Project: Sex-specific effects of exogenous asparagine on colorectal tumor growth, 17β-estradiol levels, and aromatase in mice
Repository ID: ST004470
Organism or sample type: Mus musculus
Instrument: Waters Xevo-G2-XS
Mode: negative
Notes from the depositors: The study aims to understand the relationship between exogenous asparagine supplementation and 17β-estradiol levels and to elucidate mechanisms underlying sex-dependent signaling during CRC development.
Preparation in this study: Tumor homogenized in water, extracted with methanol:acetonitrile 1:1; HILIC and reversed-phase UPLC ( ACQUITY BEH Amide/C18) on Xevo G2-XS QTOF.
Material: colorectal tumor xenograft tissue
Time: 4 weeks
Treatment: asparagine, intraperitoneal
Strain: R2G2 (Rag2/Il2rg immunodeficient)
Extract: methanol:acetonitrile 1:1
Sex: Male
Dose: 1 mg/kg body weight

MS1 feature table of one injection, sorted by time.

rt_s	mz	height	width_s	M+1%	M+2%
35	1013.772	1.5e3	4	-	-
35	215.091	1.4e3	2	-	-
35	569.452	1.3e3	2	-	-
35	79.956	1.2e3	3	-	-
35	289.110	1.2e3	2	-	-
35	362.158	9.6e2	2	-	-
35	760.610	8.6e2	2	-	-
35	707.592	6.3e3	2	-	-
35	712.621	6.0e3	4	-	-
35	144.044	4.7e3	4	-	-
35	685.605	2.9e3	3	44	-
35	407.081	2.4e3	2	-	-
35	942.737	2.1e3	3	62	106
35	984.735	2.0e3	5	-	-
35	629.540	1.9e3	5	-	-
35	173.023	1.7e3	3	-	-
35	94.995	1.6e3	2	-	-
35	739.653	1.4e3	3	-	-
35	916.718	1.3e3	3	74	-
35	1022.682	1.2e3	2	65	-
35	333.060	1.1e3	1	-	-
35	968.746	1.1e3	2	-	-
35	940.723	1.0e3	2	-	-
35	156.011	1.0e3	2	-	-
35	966.736	1.0e3	2	-	-
35	625.511	9.6e2	2	-	-
35	105.016	9.0e2	1	-	-
36	713.636	5.4e3	3	35	-
36	500.374	4.1e3	2	29	-
36	300.125	3.1e3	3	-	-
36	108.019	1.8e3	3	-	-
36	406.263	1.6e3	2	-	-
36	502.386	1.6e3	2	-	-
36	485.277	1.4e3	6	-	-
36	769.397	1.4e3	2	-	-
36	1038.781	1.3e3	3	73	-
36	737.637	1.0e3	3	-	-
36	431.173	5.9e3	2	-	-
36	445.187	5.4e3	2	-	-
36	498.361	5.1e3	2	34	-
36	683.589	4.1e3	5	-	-
36	920.537	1.9e3	2	-	-
36	918.732	1.8e3	3	68	-
36	998.680	1.7e3	3	69	-
36	918.525	1.6e3	2	-	-
36	615.492	1.6e3	2	-	-
36	1026.738	1.6e3	2	-	-
36	320.223	1.2e3	2	-	-
36	727.617	1.2e3	2	-	-
36	494.328	1.1e3	1	-	-
36	970.766	1.0e3	2	-	-
36	922.552	8.2e2	1	-	-
36	401.154	8.0e2	2	-	-
36	133.011	7.3e2	1	-	-
36	896.542	6.3e3	2	47	25
36	135.043	6.1e3	4	-	-
36	894.521	4.6e3	3	49	-
36	657.504	3.3e3	4	-	-
36	385.176	2.6e3	2	-	-
36	233.042	2.5e3	3	-	-
36	892.511	2.4e3	2	-	-
36	986.752	2.2e3	5	66	-
36	146.964	2.2e3	3	-	-
36	1012.767	2.1e3	5	-	-
36	655.489	1.8e3	2	-	-
36	856.544	1.6e3	2	-	-
36	434.022	1.6e3	2	-	-
36	184.015	1.5e3	2	-	-
36	946.766	1.4e3	3	-	-
36	373.164	1.2e3	2	-	-
36	713.058	9.4e2	1	-	-
37	269.247	5.1e3	4	-	-
37	295.226	5.1e3	1	-	-
37	828.517	3.2e3	2	55	-
37	830.529	2.8e3	3	50	-
37	155.142	2.4e3	2	-	-
37	1028.764	1.7e3	3	75	-
37	514.239	1.6e3	1	-	-
37	460.342	1.6e3	2	-	-
37	468.312	1.4e3	2	-	-
37	882.554	1.2e3	3	-	-
37	557.325	9.3e2	1	-	-
37	225.146	6.2e3	5	-	-
37	466.299	4.0e3	2	43	-
37	731.497	3.9e3	2	-	-
37	404.015	3.8e3	2	-	-
37	246.924	3.2e3	2	-	-
37	539.373	2.5e3	1	-	-
37	183.137	2.0e3	2	-	-
37	802.498	1.8e3	2	-	-
37	519.141	1.7e3	3	-	-
37	1042.708	1.1e3	2	-	-
37	873.545	5.4e3	2	-	-
37	115.074	3.7e3	2	-	-
37	868.509	3.6e3	2	-	-
37	719.613	3.4e3	1	-	-
37	351.327	2.9e3	2	-	-
37	438.264	2.7e3	2	-	-
37	1002.743	2.4e3	3	58	-
37	795.496	2.2e3	2	-	-
